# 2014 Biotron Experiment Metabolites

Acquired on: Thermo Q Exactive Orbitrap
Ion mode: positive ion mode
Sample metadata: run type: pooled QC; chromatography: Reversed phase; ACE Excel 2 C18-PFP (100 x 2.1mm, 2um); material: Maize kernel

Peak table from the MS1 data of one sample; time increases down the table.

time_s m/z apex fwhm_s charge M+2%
584 90.0086 4.7e4 3 - -
584 83.0410 6.1e4 4 - -
584 111.0669 6.4e4 10 - -
584 82.0198 5.8e4 4 - -
585 70.0132 2.2e5 8 - -
585 83.0528 6.1e4 3 - -
585 122.5834 5.6e4 2 - -
586 90.5073 1.2e5 3 - -
586 90.0089 5.2e4 3 - -
586 104.5325 1.1e5 17 - -
586 99.0144 9.8e4 7 - -
586 265.1886 6.6e4 4 - -
587 122.5116 5.8e4 5 - -
587 83.0406 5.8e4 2 - -
587 122.5625 4.7e4 4 - -
588 220.1311 4.7e5 4 1 -
588 91.0282 3.6e5 14 - -
588 102.0234 2.0e5 6 - -
588 243.2065 5.5e4 4 - -
588 110.0511 4.5e4 6 - -
588 198.1489 2.5e5 4 1 -
588 102.0618 2.1e5 4 - -
589 94.5465 1.9e5 12 - -
589 168.0772 6.3e4 4 - -
589 90.0089 4.7e4 2 - -
590 82.0228 2.4e5 3 - -
590 411.0819 1.7e5 4 1 -
590 293.1724 4.9e4 21 - -
590 70.0132 2.0e5 12 - -
590 111.5196 1.4e5 273 - -
590 252.0907 7.6e4 14 - -
590 122.5624 5.2e4 2 - -
591 156.0681 7.5e4 9 - -
591 90.0088 4.4e4 1 - -
591 147.5641 5.8e4 15 - -
591 122.5831 5.8e4 2 - -
591 110.0083 4.8e4 3 - -
592 147.0624 3.8e5 15 - -
592 167.5757 2.7e5 15 - -
592 112.5201 6.5e4 2 - -
592 102.0566 9.3e4 8 - -
592 83.0414 6.1e4 2 - -
592 146.0602 5.1e4 6 - -
593 102.0079 1.9e5 1 - -
593 83.5176 1.1e5 17 - -
593 123.5507 1.0e5 49 - -
593 89.5045 5.9e4 5 - -
593 111.0669 5.5e4 3 - -
593 102.0121 9.3e4 4 - -
593 166.0522 7.7e4 4 - -
593 90.0089 5.1e4 3 - -
593 110.0517 4.3e4 4 - -
593 167.1181 2.0e5 5 - -
593 149.0600 1.3e5 4 - -
593 323.9319 6.4e4 68 - -
593 83.0809 6.0e4 2 - -
594 211.0967 1.2e5 4 - -
594 102.0132 7.8e4 2 - -
594 102.0068 1.9e5 2 - -
594 73.5324 9.3e4 19 - -
594 111.0668 5.5e4 3 - -
594 82.0228 2.6e5 8 - -
594 91.0251 7.3e4 4 - -
594 112.5202 6.4e4 5 - -
594 83.0411 6.3e4 4 - -
594 83.0529 5.2e4 5 - -
595 102.0076 1.9e5 3 - -
595 249.1463 5.2e4 7 - -
596 102.0458 2.2e5 5 - -
596 102.0068 2.0e5 2 - -
596 102.0608 1.6e5 2 - -
596 102.0554 8.4e4 3 - -
596 265.1412 7.8e4 4 - -
596 82.0271 5.1e4 88 - -
597 215.1282 6.9e4 4 - -
597 90.0088 5.5e4 2 - -
597 102.0232 1.9e5 5 - -
597 110.0085 4.2e4 3 - -
598 91.0281 2.9e5 2 - -
598 132.5316 2.7e5 229 - -
598 131.5528 2.7e5 201 - -
598 194.1182 1.0e5 330 - -
598 155.1068 8.4e4 20 - -
598 173.1172 5.1e4 5 - -
598 132.5424 4.4e4 13 - -
599 91.0282 3.0e5 3 - -
599 162.0677 8.1e4 3 - -
599 122.5833 6.1e4 6 - -
599 109.1019 5.5e4 9 - -
599 182.5809 4.5e4 3 - -
599 103.5339 4.3e4 27 - -
599 90.5073 1.1e5 2 - -
600 99.0145 9.3e4 4 - -
600 82.0228 2.5e5 8 - -
600 111.0669 6.2e4 5 - -
600 171.1381 5.3e4 3 - -
601 151.0225 1.4e5 29 - -
601 91.5052 6.2e4 44 - -
601 125.0456 5.4e4 23 - -
601 83.0695 6.8e4 4 - -
602 140.0109 3.0e5 395 - -
602 99.0143 9.3e4 2 - -
602 83.5176 9.5e4 4 - -
602 83.0410 6.4e4 2 - -
603 70.0132 1.8e5 7 - -
603 130.5220 7.5e4 81 - -
603 83.0526 4.9e4 6 - -
603 102.0619 2.0e5 2 - -
603 104.5324 1.2e5 17 - -
603 447.2937 6.6e4 6 - -
604 139.0755 4.4e4 13 - -
605 152.0167 8.6e4 8 - -
605 342.2637 4.8e4 4 - -
605 122.5126 4.8e4 2 - -
606 94.5464 1.9e5 22 - -
606 223.1497 7.1e4 12 - -
606 122.5835 6.3e4 2 - -
607 70.0132 1.8e5 3 - -
607 90.5073 9.7e4 1 - -
607 99.0144 8.4e4 4 - -
607 222.1468 5.8e5 13 - -
607 200.1649 3.8e5 14 - -
607 102.0230 1.8e5 4 - -
607 264.1573 1.6e5 4 - -
607 113.1078 8.5e4 268 - -
607 90.0088 5.6e4 1 - -
607 122.5326 5.3e4 6 - -
607 240.1570 4.3e4 7 - -
608 102.0456 2.0e5 5 - -
608 169.1226 1.1e5 30 - -
608 122.5622 5.8e4 5 - -
608 242.1752 5.5e4 4 - -
608 82.0197 6.3e4 2 - -
608 88.5097 6.0e4 22 - -
609 102.0194 4.9e4 5 - -
609 191.1045 5.1e4 22 - -
609 212.1647 1.2e5 4 - -
609 112.5202 7.2e4 10 - -
610 230.1748 2.2e5 4 1 -
610 252.1567 6.0e4 4 - -
610 145.0650 5.2e4 20 - -
610 201.1679 5.1e4 10 - -
610 109.9901 4.5e4 21 - -
610 119.0859 4.4e4 11 - -
610 99.0143 9.4e4 3 - -
610 82.0228 2.5e5 8 - -
611 110.0513 4.2e4 6 - -
611 114.5588 1.3e5 22 - -
611 123.0462 2.5e5 184 - -
611 216.1961 2.1e5 4 1 -
612 238.1779 1.4e5 4 1 -
612 90.0089 5.4e4 8 - -
613 70.0132 2.0e5 9 - -
613 99.0144 8.0e4 2 - -
613 111.0668 6.2e4 10 - -
613 296.9711 1.2e5 192 - -
613 112.5202 6.8e4 12 - -
613 122.5835 5.5e4 2 - -
614 115.0161 4.6e4 17 - -
614 125.0456 5.1e4 10 - -
614 94.5463 2.1e5 9 - -
615 151.1119 1.1e5 24 - -
615 102.0119 6.4e4 2 - -
615 122.5328 5.1e4 1 - -
615 209.0427 1.1e5 246 - -
615 315.1136 8.8e4 4 - -
616 90.5074 1.1e5 5 - -
616 91.5052 5.4e4 19 - -
616 99.0144 8.1e4 4 - -
616 112.0397 4.6e4 16 - -
617 124.5439 3.8e5 228 - -
617 122.5623 5.5e4 4 - -
617 133.5302 4.2e4 5 - -
617 70.0132 1.7e5 2 - -
617 197.1651 5.8e4 4 - -
617 173.5757 6.7e4 5 2 -
618 220.9349 2.3e5 259 - -
618 219.1469 1.4e5 4 - -
618 153.0625 9.6e4 4 - -
618 83.0528 7.3e4 2 - -
618 122.5327 6.7e4 1 - -
618 104.5325 7.5e4 3 - -
618 82.0228 2.3e5 6 - -
618 82.0197 5.5e4 4 - -
619 156.0861 1.4e5 3 - -
619 94.5470 1.6e5 9 - -
619 70.0132 1.6e5 1 - -
619 102.0557 8.3e4 13 - -
619 173.1539 6.2e4 4 - -
619 236.2223 4.8e4 5 - -
619 90.5073 1.0e5 3 - -
619 208.1909 8.0e4 4 - -
619 102.0666 5.1e4 5 - -
620 102.0067 1.9e5 2 - -
620 122.5626 5.2e4 2 - -
620 115.1121 1.2e5 4 - -
620 111.0668 6.9e4 7 - -
621 122.5839 5.9e4 8 - -
621 99.0143 8.2e4 4 - -
621 83.0403 4.3e4 5 - -
